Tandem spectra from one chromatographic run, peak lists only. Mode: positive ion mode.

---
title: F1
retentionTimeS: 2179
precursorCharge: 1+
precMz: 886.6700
Mz: [227.1750, 228.1277, 229.1628, 869.7067, 868.4711, 271.2442, 795.7303, 799.7307, 359.3237, 801.6451]
height: [999, 694, 208, 118, 81, 46, 45, 45, 41, 39]

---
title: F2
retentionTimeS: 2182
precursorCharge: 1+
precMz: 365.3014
Mz: [347.2997, 329.3546, 309.3485, 319.3603, 151.1443, 307.3483, 267.1986, 348.0914, 179.1742, 235.1158]
height: [999, 79, 62, 45, 43, 42, 42, 38, 37, 36]

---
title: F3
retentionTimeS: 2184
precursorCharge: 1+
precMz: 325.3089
Mz: [68.9054, 308.3303, 70.0246, 284.2589, 267.2597, 280.3204, 270.3385, 298.3445, 140.1721, 250.2801]
height: [999, 410, 367, 143, 108, 67, 66, 64, 47, 43]

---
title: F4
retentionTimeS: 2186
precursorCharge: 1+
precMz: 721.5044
Mz: [703.6819, 663.7076, 606.6449, 661.6306, 704.7010, 702.7760, 609.6705, 662.6029, 184.0810, 437.2727]
height: [999, 790, 647, 449, 416, 369, 293, 238, 212, 194]

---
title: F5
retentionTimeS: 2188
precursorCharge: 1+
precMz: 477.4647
Mz: [459.4839, 151.0693, 460.3859, 109.0455, 193.2010, 123.0760, 364.3039, 458.5585, 165.0938, 353.2979]
height: [999, 206, 103, 102, 82, 72, 67, 56, 51, 46]

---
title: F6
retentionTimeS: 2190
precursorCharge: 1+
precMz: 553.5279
Mz: [535.4170, 497.3145, 536.4897, 495.5870, 493.4750, 521.5588, 297.1621, 507.5330, 479.4836, 494.7718]
height: [999, 610, 510, 229, 226, 128, 108, 100, 91, 90]

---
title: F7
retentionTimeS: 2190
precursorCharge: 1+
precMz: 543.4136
Mz: [431.2332, 431.3360, 389.3380, 487.2953, 277.2126, 375.1706, 500.4052, 388.2805, 225.0666, 469.2864]
height: [999, 931, 427, 349, 329, 270, 265, 159, 103, 101]

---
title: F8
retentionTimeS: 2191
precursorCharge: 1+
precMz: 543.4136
Mz: [487.4150, 431.4217, 500.5240, 525.5749, 457.4986, 389.3883, 526.5361, 485.5538, 483.3990, 524.5869]
height: [999, 894, 574, 307, 115, 80, 79, 58, 54, 49]

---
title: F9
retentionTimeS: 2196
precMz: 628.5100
Mz: [517.5232, 475.4009, 543.5580, 431.4279, 557.6297, 613.5761, 614.6390, 487.5497, 573.6417, 500.3950]
height: [999, 988, 606, 579, 168, 157, 145, 141, 115, 115]

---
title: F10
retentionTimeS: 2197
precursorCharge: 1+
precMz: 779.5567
Mz: [761.7067, 721.2759, 719.6738, 681.6978, 762.5820, 659.4307, 694.1686, 664.5499, 695.2568, 576.5260]
height: [999, 543, 500, 321, 304, 280, 269, 234, 149, 142]

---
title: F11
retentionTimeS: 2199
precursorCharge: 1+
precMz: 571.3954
Mz: [553.5652, 515.4064, 552.6083, 554.5466, 513.4636, 371.3658, 511.2223, 514.5242, 512.4704, 454.6749]
height: [999, 512, 451, 278, 181, 160, 156, 154, 101, 96]

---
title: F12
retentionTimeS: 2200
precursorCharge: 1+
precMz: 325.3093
Mz: [257.3134, 69.0510, 307.2715, 255.1755, 258.1165, 267.1636, 279.2964, 254.2940]
height: [999, 972, 163, 71, 46, 24, 20, 20]

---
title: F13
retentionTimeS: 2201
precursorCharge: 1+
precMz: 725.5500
Mz: [629.5186, 631.5242, 605.5473, 627.5334, 517.4000, 120.9655, 106.9042, 675.2152, 93.1230, 476.9576]
height: [999, 322, 302, 174, 105, 100, 70, 65, 54, 54]

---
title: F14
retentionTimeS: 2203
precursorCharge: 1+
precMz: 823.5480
Mz: [805.6643, 738.5215, 763.6884, 286.9633, 765.8118, 764.6866, 705.4868, 779.4808, 806.4640, 787.9856]
height: [999, 426, 363, 339, 259, 237, 200, 196, 189, 166]

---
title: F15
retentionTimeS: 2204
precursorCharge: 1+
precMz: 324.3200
Mz: [254.1564, 282.9819, 184.1274, 127.9283, 124.1605, 279.0496, 123.1491, 307.2704, 276.1801, 180.0912]
height: [999, 225, 205, 193, 182, 180, 173, 164, 126, 117]

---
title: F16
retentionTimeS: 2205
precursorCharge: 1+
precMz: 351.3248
Mz: [137.1321, 109.1010, 123.1165, 95.0854, 183.1374, 333.3142, 97.1010, 151.1478, 113.0595, 165.1633]
height: [999, 970, 925, 788, 780, 521, 513, 443, 361, 336]

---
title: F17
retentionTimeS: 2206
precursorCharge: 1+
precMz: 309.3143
Mz: [291.2633, 109.1231, 95.0451, 123.1585, 81.0529, 111.0816, 137.1469, 151.1708, 69.0859, 221.2441]
height: [999, 713, 569, 563, 465, 444, 285, 242, 209, 180]

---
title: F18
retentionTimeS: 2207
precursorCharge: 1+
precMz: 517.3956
Mz: [431.4376, 487.4823, 461.3738, 364.3403, 499.4990, 363.2572, 362.2886, 390.4166, 430.5287, 444.3822]
height: [999, 387, 214, 205, 81, 76, 70, 50, 28, 27]

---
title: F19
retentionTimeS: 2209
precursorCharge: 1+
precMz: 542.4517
Mz: [542.4524, 456.3917, 499.3978, 413.3374, 387.3221, 469.3997, 441.3679, 385.3055, 527.4293, 430.3261]
height: [999, 543, 331, 277, 96, 94, 50, 45, 44, 43]

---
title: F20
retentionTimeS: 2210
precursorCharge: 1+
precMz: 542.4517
Mz: [456.4016, 499.5064, 524.5461, 486.4084, 512.4647, 525.4261, 469.3879, 389.3818, 431.5123, 507.3289]
height: [999, 426, 222, 214, 146, 130, 110, 86, 85, 80]

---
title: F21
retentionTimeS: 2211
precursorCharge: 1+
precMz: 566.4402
Mz: [548.5403, 549.5324, 369.2813, 508.4897, 506.4672, 531.5397, 547.6747, 481.0637, 530.5886, 510.4758]
height: [999, 603, 430, 218, 215, 208, 181, 166, 135, 119]

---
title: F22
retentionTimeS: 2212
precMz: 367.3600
Mz: [349.3545, 311.2287, 331.3632, 137.1193, 123.1369, 111.1229, 291.3345, 339.3580, 163.1832, 191.1634]
height: [999, 211, 200, 177, 152, 118, 72, 64, 61, 59]

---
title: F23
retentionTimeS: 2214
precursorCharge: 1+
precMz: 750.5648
Mz: [732.6360, 733.7153, 663.5842, 692.5654, 227.2685, 694.4937, 255.3189, 652.7300, 609.8652, 690.0074]
height: [999, 499, 485, 475, 338, 235, 232, 191, 188, 183]

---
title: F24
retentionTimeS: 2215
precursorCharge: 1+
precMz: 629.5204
Mz: [518.3987, 432.3384, 517.3961, 431.3354, 629.5173, 544.4633, 476.4012, 475.3968, 488.4004, 615.5012]
height: [999, 399, 287, 213, 205, 204, 154, 74, 62, 58]

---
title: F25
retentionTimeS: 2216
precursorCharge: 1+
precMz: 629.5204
Mz: [518.4843, 517.5286, 432.4243, 544.5647, 431.4255, 488.5003, 462.5496, 543.5740, 487.5478, 475.5150]
height: [999, 343, 171, 149, 110, 64, 36, 34, 32, 29]

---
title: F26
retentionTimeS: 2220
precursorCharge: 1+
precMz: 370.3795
Mz: [352.3757, 335.3456, 353.3105, 329.0321, 328.3965, 310.3379, 334.3676, 194.9773, 243.1894, 123.1321]
height: [999, 449, 349, 174, 120, 93, 87, 65, 62, 55]

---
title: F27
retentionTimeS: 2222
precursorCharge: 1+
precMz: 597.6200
Mz: [299.3478, 579.4643, 300.3481, 298.3539, 505.4235, 489.3832, 487.3863, 580.6363, 341.0880, 251.1248]
height: [999, 950, 533, 507, 353, 340, 255, 97, 90, 90]

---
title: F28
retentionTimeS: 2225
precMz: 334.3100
Mz: [316.3289, 292.2666, 317.1956, 208.1759, 140.0692, 109.1359, 325.0759, 166.2058, 207.2434, 299.2866]
height: [999, 218, 217, 169, 119, 112, 100, 92, 86, 76]

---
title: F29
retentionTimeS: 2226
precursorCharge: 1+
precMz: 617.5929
Mz: [600.4813, 320.3064, 599.5032, 505.4889, 557.5145, 561.5953, 545.6357, 199.0767, 559.4850, 572.9979]
height: [999, 458, 446, 224, 166, 152, 107, 97, 81, 77]

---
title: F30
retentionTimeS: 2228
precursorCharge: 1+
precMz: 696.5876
Mz: [184.0604, 399.3633, 678.6470, 679.6069, 599.6229, 609.4127, 636.6282, 385.3175, 640.3920, 637.6729]
height: [999, 578, 388, 367, 326, 272, 265, 168, 141, 122]

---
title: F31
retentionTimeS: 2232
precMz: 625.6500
Mz: [313.3297, 312.3511, 314.3657, 565.6136, 607.5046, 551.5275, 569.4181, 567.4413, 608.5850, 315.0803]
height: [999, 535, 462, 213, 195, 93, 89, 80, 61, 38]

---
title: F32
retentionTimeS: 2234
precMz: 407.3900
Mz: [349.4178, 371.4424, 123.1398, 151.1519, 333.3347, 365.4311, 295.2888, 137.1564, 267.2995, 350.3448]
height: [999, 341, 318, 239, 217, 163, 162, 145, 106, 103]

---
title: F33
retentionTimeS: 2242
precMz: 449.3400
Mz: [419.4306, 431.4712, 420.1400, 362.3205, 389.3648, 393.3139, 391.4140, 413.4987, 432.3564, 123.0793]
height: [999, 499, 58, 54, 54, 53, 49, 44, 42, 39]

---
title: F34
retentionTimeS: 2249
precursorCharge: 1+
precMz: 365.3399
Mz: [113.0595, 123.1165, 109.1010, 365.3356, 137.1321, 151.1478, 95.0854, 137.0958, 97.1010, 155.1062]
height: [999, 961, 871, 826, 712, 581, 518, 395, 374, 354]

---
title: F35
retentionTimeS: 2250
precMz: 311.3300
Mz: [293.3289, 213.2336, 199.2090, 275.2719, 266.2524, 149.1730, 181.2260, 294.3566, 189.2391, 219.1190]
height: [999, 291, 216, 189, 185, 158, 153, 137, 126, 124]

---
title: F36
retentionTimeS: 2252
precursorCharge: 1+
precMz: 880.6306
Mz: [227.1779, 863.7118, 283.2473, 862.8821, 793.6759]
height: [999, 102, 102, 47, 35]

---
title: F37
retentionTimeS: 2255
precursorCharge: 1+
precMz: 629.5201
Mz: [517.4775, 431.4047, 543.5363, 487.4890, 461.4417, 475.5012, 364.3814, 518.4263, 599.6138, 573.5450]
height: [999, 218, 150, 70, 54, 50, 37, 31, 21, 21]

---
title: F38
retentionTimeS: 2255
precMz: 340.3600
Mz: [312.3072, 322.3363, 323.3592, 296.3422, 242.2406, 282.3488, 280.2185, 270.2711, 304.3656, 305.3414]
height: [999, 290, 163, 141, 138, 50, 46, 37, 33, 22]

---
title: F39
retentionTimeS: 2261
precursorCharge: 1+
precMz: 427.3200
Mz: [371.4050, 327.2736, 269.2302, 217.1497, 211.1822, 183.2073, 267.3072, 367.4326, 315.2900, 410.5027]
height: [999, 807, 382, 221, 210, 205, 190, 175, 168, 151]

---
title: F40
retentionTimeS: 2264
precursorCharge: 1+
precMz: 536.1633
Mz: [299.0608, 149.0445, 281.0502, 344.9755, 167.0549, 415.0352, 359.0273, 221.0835, 223.0627, 239.0941]
height: [999, 519, 478, 306, 234, 166, 138, 95, 80, 72]

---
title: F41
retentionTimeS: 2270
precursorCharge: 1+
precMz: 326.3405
Mz: [298.3533, 308.2941, 270.2943, 284.3275, 309.2334, 282.3447, 240.1733, 266.2747, 290.3387, 268.2640]
height: [999, 804, 367, 364, 284, 233, 168, 143, 90, 87]

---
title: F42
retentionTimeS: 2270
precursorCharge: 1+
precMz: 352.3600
Mz: [334.3440, 254.2968, 268.3163, 240.2426, 282.3290, 212.2019, 296.3158, 226.2586, 198.2100, 184.1616]
height: [999, 559, 531, 497, 465, 455, 391, 376, 359, 210]

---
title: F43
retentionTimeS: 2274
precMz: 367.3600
Mz: [349.3925, 331.3051, 311.1854, 137.1677, 191.1796, 283.2645, 255.0769, 123.0565, 149.0753, 111.0670]
height: [999, 320, 171, 123, 113, 112, 110, 106, 103, 96]

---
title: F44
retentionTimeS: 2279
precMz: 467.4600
Mz: [449.5079, 420.4833, 409.4195, 450.5280, 407.3215, 411.3739, 365.3626, 435.4856, 448.6853, 345.4220]
height: [999, 814, 322, 271, 194, 185, 147, 110, 98, 89]

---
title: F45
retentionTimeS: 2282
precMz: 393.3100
Mz: [309.2938, 365.3516, 375.3481, 337.2657, 376.2771, 335.3953, 281.2015, 307.2725, 253.2515, 151.0862]
height: [999, 742, 252, 98, 91, 78, 57, 49, 33, 31]

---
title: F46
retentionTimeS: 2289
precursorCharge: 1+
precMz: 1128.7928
Mz: [255.1984, 1112.0291, 227.2592, 387.3408, 299.2295, 359.2213, 1111.3677, 857.6611, 271.2777, 487.4014]
height: [999, 250, 178, 41, 38, 34, 32, 29, 24, 24]

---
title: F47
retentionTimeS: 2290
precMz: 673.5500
Mz: [476.4347, 561.4686, 613.5862, 502.4821, 601.4963, 364.2892, 614.6220, 477.1339, 572.4720, 655.6014]
height: [999, 341, 310, 140, 100, 82, 74, 70, 65, 64]

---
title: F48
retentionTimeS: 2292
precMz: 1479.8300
Mz: [1394.9917, 1216.5857, 1148.5233, 1337.5883, 1461.0917, 1335.2472, 782.8457, 1049.5778, 1193.4863, 1358.4077]
height: [999, 580, 378, 325, 313, 308, 291, 290, 269, 264]

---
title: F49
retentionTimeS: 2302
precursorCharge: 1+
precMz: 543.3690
Mz: [525.5008, 487.3227, 524.5215, 526.4958, 485.5229, 483.4479, 508.3844, 337.3201, 431.3835, 507.4296]
height: [999, 952, 449, 223, 154, 139, 135, 112, 94, 90]

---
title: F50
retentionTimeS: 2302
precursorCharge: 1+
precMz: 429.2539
Mz: [429.2538, 373.1914, 317.1290, 359.0273, 411.3604, 98.9840, 393.3501, 341.0174, 300.3257, 149.0444]
height: [999, 334, 52, 35, 27, 16, 11, 11, 11, 10]

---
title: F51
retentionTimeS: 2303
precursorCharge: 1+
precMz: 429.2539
Mz: [373.1852, 411.3849, 340.9862, 393.3820, 303.2708, 317.1445, 318.9169, 383.3572, 215.1989, 300.3232]
height: [999, 255, 144, 84, 52, 46, 43, 31, 25, 22]

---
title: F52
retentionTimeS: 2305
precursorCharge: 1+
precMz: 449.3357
Mz: [431.4589, 419.4811, 389.3400, 391.3633, 413.4193, 393.3882, 403.3949, 337.2031, 123.0966, 430.5294]
height: [999, 163, 100, 99, 88, 71, 70, 65, 53, 50]

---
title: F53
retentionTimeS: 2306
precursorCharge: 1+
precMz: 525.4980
Mz: [507.4668, 508.5999, 469.2165, 465.4097, 467.4410, 255.0897, 441.0025, 435.4913, 268.8563, 490.5788]
height: [999, 465, 389, 345, 227, 226, 113, 87, 79, 66]

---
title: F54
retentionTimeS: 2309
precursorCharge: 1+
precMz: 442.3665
Mz: [369.0960, 424.3906, 313.2390, 425.3309, 330.2355, 356.4098, 384.3936, 329.2696, 407.3844, 386.3656]
height: [999, 504, 335, 271, 156, 150, 125, 101, 96, 76]

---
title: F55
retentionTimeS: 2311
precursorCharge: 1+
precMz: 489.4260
Mz: [471.4943, 433.4052, 431.3810, 472.4471, 432.4023, 415.3534, 429.4023, 447.3635, 445.4253, 470.5010]
height: [999, 296, 225, 217, 118, 94, 83, 65, 64, 62]

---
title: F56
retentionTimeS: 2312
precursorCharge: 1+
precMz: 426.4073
Mz: [408.4432, 409.4054, 370.3454, 366.3678, 144.0719, 267.2610, 300.3582, 127.1385, 369.3795, 211.1034]
height: [999, 731, 404, 196, 195, 160, 126, 118, 111, 110]

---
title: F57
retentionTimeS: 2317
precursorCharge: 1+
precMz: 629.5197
Mz: [431.3359, 629.5189, 517.3959, 475.3980, 543.4603, 363.2732, 140.1067, 388.2810, 471.2649, 487.3979]
height: [999, 855, 599, 555, 224, 223, 104, 87, 80, 78]

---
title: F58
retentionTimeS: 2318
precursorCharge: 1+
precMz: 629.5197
Mz: [517.5072, 431.4149, 543.5872, 527.3412, 487.4945, 461.4183, 475.4770, 611.5184, 364.3474, 573.4710]
height: [999, 211, 158, 75, 74, 60, 52, 40, 36, 26]

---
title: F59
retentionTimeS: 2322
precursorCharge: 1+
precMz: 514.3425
Mz: [458.3145, 402.2084, 497.4017, 459.0480, 496.4671]
height: [999, 191, 64, 54, 48]

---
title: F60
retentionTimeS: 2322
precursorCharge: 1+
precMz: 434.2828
Mz: [105.0698, 109.1010, 434.2792, 123.1167, 416.3886, 397.3082, 137.0961, 95.0852, 398.3099, 387.3724]
height: [999, 40, 38, 36, 35, 33, 32, 25, 25, 22]

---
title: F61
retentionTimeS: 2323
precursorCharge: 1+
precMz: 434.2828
Mz: [311.1543, 416.4229, 235.2253, 105.0402, 415.4170, 233.1207, 417.3582, 378.3177, 374.4137, 377.4194]
height: [999, 474, 264, 255, 132, 89, 89, 83, 63, 52]

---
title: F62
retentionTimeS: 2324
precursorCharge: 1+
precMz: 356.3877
Mz: [338.3980, 314.3678, 339.2843, 296.3460, 184.2082, 312.3688, 321.3585, 268.2648, 286.2880, 298.3645]
height: [999, 254, 227, 206, 142, 80, 62, 58, 47, 36]

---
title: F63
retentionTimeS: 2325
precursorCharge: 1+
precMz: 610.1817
Mz: [355.0691, 285.0088, 221.0837, 299.0608, 486.4267, 239.0942, 149.0445, 281.0502, 415.0352, 418.9942]
height: [999, 307, 264, 225, 195, 181, 150, 120, 107, 92]

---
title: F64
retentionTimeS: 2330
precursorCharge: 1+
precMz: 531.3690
Mz: [513.4835, 475.3671, 221.1531, 512.5087, 473.5202, 474.4529, 514.4163, 471.4687, 472.4990, 495.5856]
height: [999, 400, 265, 218, 195, 147, 124, 122, 97, 72]

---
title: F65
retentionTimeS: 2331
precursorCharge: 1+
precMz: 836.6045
Mz: [227.1702, 651.5897, 819.7074, 818.7555, 777.5775, 283.2786]
height: [999, 117, 116, 53, 49, 22]

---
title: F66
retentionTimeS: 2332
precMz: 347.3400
Mz: [329.3491, 135.1168, 161.0739, 149.1427, 235.2924, 111.0755, 291.3326, 263.3121, 175.0764, 123.0609]
height: [999, 238, 211, 152, 129, 102, 99, 98, 96, 92]

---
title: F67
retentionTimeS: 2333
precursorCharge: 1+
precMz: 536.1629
Mz: [299.0610, 281.0504, 149.0445, 415.0356, 344.9754, 167.0550, 359.0277, 223.0631, 221.0838, 341.0167]
height: [999, 501, 432, 417, 217, 200, 168, 104, 82, 66]

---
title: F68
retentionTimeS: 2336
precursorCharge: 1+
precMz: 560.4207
Mz: [473.3195, 542.5938, 541.5775, 504.4268, 502.8148, 474.0775, 500.5258, 543.5920, 515.5270, 442.5360]
height: [999, 417, 203, 120, 99, 95, 94, 83, 70, 67]

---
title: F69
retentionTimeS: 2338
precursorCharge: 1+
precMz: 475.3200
Mz: [363.1981, 362.1952, 419.2611, 361.1902, 418.2602, 306.1343, 307.1359, 339.8626, 166.1057, 339.7046]
height: [999, 689, 684, 127, 121, 69, 65, 45, 40, 40]

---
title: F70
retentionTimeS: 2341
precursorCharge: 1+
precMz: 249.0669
Mz: [132.1338, 231.2464, 176.1602, 151.1862, 203.1934, 193.2086, 188.1295, 172.1948, 135.0952, 118.9667]
height: [999, 349, 85, 65, 63, 49, 36, 32, 30, 30]

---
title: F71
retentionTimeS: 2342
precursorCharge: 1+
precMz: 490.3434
Mz: [473.5040, 474.4864, 435.3872, 431.4524, 472.6823, 403.4187, 483.0274, 235.2695, 391.3621, 417.2053]
height: [999, 164, 129, 104, 62, 51, 45, 44, 40, 38]

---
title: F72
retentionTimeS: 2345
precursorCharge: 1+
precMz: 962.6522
Mz: [944.9617, 877.5676, 699.6455, 878.3188, 933.4258, 945.6744, 871.5903, 624.8070, 870.5354, 900.4723]
height: [999, 790, 764, 360, 328, 304, 290, 269, 266, 246]

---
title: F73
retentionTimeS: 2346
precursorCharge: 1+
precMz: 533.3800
Mz: [473.5000, 474.3682, 515.5717, 475.5414, 514.5316, 459.5610, 447.9475, 516.4866, 497.4741, 295.2436]
height: [999, 968, 490, 142, 109, 101, 71, 56, 53, 45]

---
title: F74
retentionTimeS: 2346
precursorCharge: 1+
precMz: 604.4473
Mz: [132.0900, 586.5677, 587.4769, 492.5269, 473.3674, 546.4387, 544.4590, 519.1921, 548.5640, 585.6323]
height: [999, 522, 288, 149, 112, 112, 98, 89, 78, 75]

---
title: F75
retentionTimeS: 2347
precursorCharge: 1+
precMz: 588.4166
Mz: [530.4092, 473.3273, 570.5497, 571.5498, 569.7249, 529.4953, 528.5345, 515.5943, 531.3630, 532.4215]
height: [999, 939, 869, 432, 288, 228, 200, 184, 174, 173]

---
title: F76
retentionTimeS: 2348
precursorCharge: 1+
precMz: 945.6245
Mz: [473.3558, 417.2932, 361.1971, 305.1249]
height: [999, 310, 283, 27]

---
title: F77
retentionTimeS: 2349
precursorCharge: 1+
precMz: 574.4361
Mz: [557.5643, 474.3568, 475.3847, 556.5714, 519.5049, 517.4615, 515.3965, 473.4290, 476.3530, 529.5022]
height: [999, 783, 559, 434, 380, 374, 362, 305, 250, 178]

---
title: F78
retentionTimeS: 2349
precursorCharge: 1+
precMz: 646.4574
Mz: [174.0741, 628.5260, 156.0147, 629.5414, 548.7290, 534.5404, 587.6249, 473.5238, 541.5727, 588.6254]
height: [999, 858, 476, 117, 53, 49, 43, 40, 36, 33]

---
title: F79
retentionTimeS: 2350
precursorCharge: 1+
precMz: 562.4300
Mz: [544.5464, 475.4140, 474.4137, 467.1527, 543.5983, 473.4241, 504.5173, 502.5532, 545.5093, 501.4825]
height: [999, 563, 439, 429, 397, 289, 265, 205, 140, 127]

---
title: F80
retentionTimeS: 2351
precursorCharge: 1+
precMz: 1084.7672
Mz: [255.2318, 227.1787, 1067.8977, 387.2303, 255.9941, 359.2865, 841.7593, 1066.9829, 487.4124, 271.2478]
height: [999, 367, 161, 48, 34, 30, 25, 23, 22, 21]

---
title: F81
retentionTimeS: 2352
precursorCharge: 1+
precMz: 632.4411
Mz: [545.3564, 142.1222, 160.1328, 207.9974, 425.3976, 527.3486, 184.0725, 417.2442, 361.1750, 104.1071]
height: [999, 801, 437, 335, 260, 212, 202, 175, 164, 130]

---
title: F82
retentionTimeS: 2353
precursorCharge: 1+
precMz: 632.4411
Mz: [614.5245, 160.1052, 519.4526, 142.0700, 520.5396, 527.4243, 545.4819, 476.4733, 518.4302, 615.5493]
height: [999, 646, 332, 251, 208, 174, 174, 61, 56, 48]

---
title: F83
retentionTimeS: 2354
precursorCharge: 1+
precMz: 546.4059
Mz: [473.3477, 529.5983, 528.5614, 474.4139, 489.7780, 527.5215, 490.5060, 506.7256, 488.5866, 461.4094]
height: [999, 251, 210, 153, 117, 92, 77, 54, 44, 34]

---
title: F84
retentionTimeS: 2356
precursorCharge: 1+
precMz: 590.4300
Mz: [573.5031, 572.5397, 280.2456, 571.7129, 530.6027, 311.2896, 532.5146, 531.6000, 554.2099, 475.4945]
height: [999, 457, 356, 173, 163, 132, 98, 74, 71, 62]

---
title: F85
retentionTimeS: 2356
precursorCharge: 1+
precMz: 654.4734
Mz: [182.1175, 637.5076, 636.5616, 567.5272, 549.4155, 594.5150]
height: [999, 104, 80, 70, 56, 25]

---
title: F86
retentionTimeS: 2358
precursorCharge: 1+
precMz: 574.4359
Mz: [473.4618, 474.5446, 475.4077, 516.5759, 556.4986, 557.6768, 555.6300, 518.7052, 517.5852, 515.4691]
height: [999, 904, 645, 344, 312, 170, 137, 136, 106, 80]

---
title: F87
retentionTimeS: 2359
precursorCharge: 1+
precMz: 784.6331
Mz: [184.0728, 601.4799, 185.0760, 284.3309, 417.2407, 361.1777, 312.3254, 146.9813, 293.1992, 395.4013]
height: [999, 297, 136, 126, 124, 122, 110, 107, 71, 70]

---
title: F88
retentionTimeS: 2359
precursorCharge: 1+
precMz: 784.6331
Mz: [473.3450, 725.4585, 766.6550, 417.3544, 767.6730, 699.4840, 474.4738, 601.7079, 643.8030, 284.3317]
height: [999, 317, 138, 135, 104, 72, 69, 48, 47, 41]

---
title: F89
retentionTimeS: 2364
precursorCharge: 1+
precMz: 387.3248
Mz: [369.3536, 370.4397, 219.1167, 173.1181, 331.1486, 368.4234, 149.0852, 261.2811, 325.3707, 275.1213]
height: [999, 738, 571, 477, 275, 158, 138, 132, 121, 93]

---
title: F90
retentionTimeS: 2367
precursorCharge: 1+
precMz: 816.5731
Mz: [798.6976, 702.6344, 782.8671, 799.7437, 390.3358, 631.7764, 780.5906, 184.1235, 675.6669, 758.6090]
height: [999, 194, 179, 178, 102, 102, 85, 78, 74, 72]

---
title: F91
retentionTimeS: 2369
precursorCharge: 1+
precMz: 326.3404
Mz: [308.3638, 309.2896, 284.1205, 268.3070, 256.1833, 74.0862, 266.3217, 299.0994, 202.1976, 213.1286]
height: [999, 200, 150, 60, 57, 54, 44, 39, 36, 34]

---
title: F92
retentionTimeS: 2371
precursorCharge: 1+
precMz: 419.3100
Mz: [275.1303, 127.1042, 293.1974, 363.2556, 401.3910, 167.0058, 148.9991, 85.0518, 362.3031, 71.1055]
height: [999, 888, 763, 639, 558, 398, 351, 286, 194, 149]

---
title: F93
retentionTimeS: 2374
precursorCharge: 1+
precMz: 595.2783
Mz: [578.3752, 239.2574, 577.6953, 322.0504, 576.6406, 539.3679, 535.5728, 537.5989, 510.5094, 534.6059]
height: [999, 468, 362, 307, 190, 105, 41, 29, 23, 22]

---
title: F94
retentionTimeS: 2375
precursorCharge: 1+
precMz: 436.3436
Mz: [419.4381, 296.3372, 338.2183, 380.4204, 313.3221, 312.3275, 138.1285, 179.1477, 196.1210, 154.1083]
height: [999, 183, 57, 37, 35, 31, 31, 27, 23, 22]

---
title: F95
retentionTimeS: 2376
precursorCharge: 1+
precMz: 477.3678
Mz: [459.4802, 460.3927, 421.3257, 458.5309, 417.3653, 441.4245, 420.3634, 403.3616, 419.3916, 209.2431]
height: [999, 170, 154, 99, 99, 82, 76, 75, 55, 54]

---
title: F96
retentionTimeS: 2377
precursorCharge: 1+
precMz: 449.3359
Mz: [431.4427, 393.3924, 419.4532, 391.4184, 432.3240, 413.3528, 123.1302, 403.4245, 165.1785, 375.3413]
height: [999, 152, 106, 104, 91, 90, 86, 78, 73, 68]

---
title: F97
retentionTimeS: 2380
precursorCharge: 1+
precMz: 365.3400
Mz: [109.1010, 123.1165, 137.1321, 95.0853, 151.1478, 113.0594, 97.1010, 155.1061, 347.3298, 165.1632]
height: [999, 987, 759, 721, 649, 636, 381, 350, 344, 309]

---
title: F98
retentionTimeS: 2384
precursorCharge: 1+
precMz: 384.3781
Mz: [323.2913, 366.3583, 146.0451, 356.3499, 114.0032, 337.3426, 324.2211, 338.4019, 367.2678, 103.0514]
height: [999, 770, 354, 76, 63, 58, 56, 56, 53, 32]

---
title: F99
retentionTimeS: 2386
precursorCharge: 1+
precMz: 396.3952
Mz: [378.3123, 368.4146, 379.3958, 350.3380, 282.3416, 338.3740, 340.3770, 364.4487, 130.0268, 323.3193]
height: [999, 241, 139, 125, 118, 57, 52, 52, 42, 40]

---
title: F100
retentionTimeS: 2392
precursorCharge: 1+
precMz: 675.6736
Mz: [184.0727, 138.1269, 361.1847, 185.0763, 563.4125, 562.4251, 338.3430, 139.1303, 105.9122, 447.3701]
height: [999, 288, 225, 166, 148, 144, 109, 98, 94, 92]

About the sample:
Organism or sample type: Homo sapiens
Acquired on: LTQ Orbitrap Velos
Study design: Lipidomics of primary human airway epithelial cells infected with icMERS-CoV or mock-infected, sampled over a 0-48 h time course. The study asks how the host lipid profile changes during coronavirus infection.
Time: 48 h
Treatment: mock infection
Material: primary human airway epithelial cells
Method: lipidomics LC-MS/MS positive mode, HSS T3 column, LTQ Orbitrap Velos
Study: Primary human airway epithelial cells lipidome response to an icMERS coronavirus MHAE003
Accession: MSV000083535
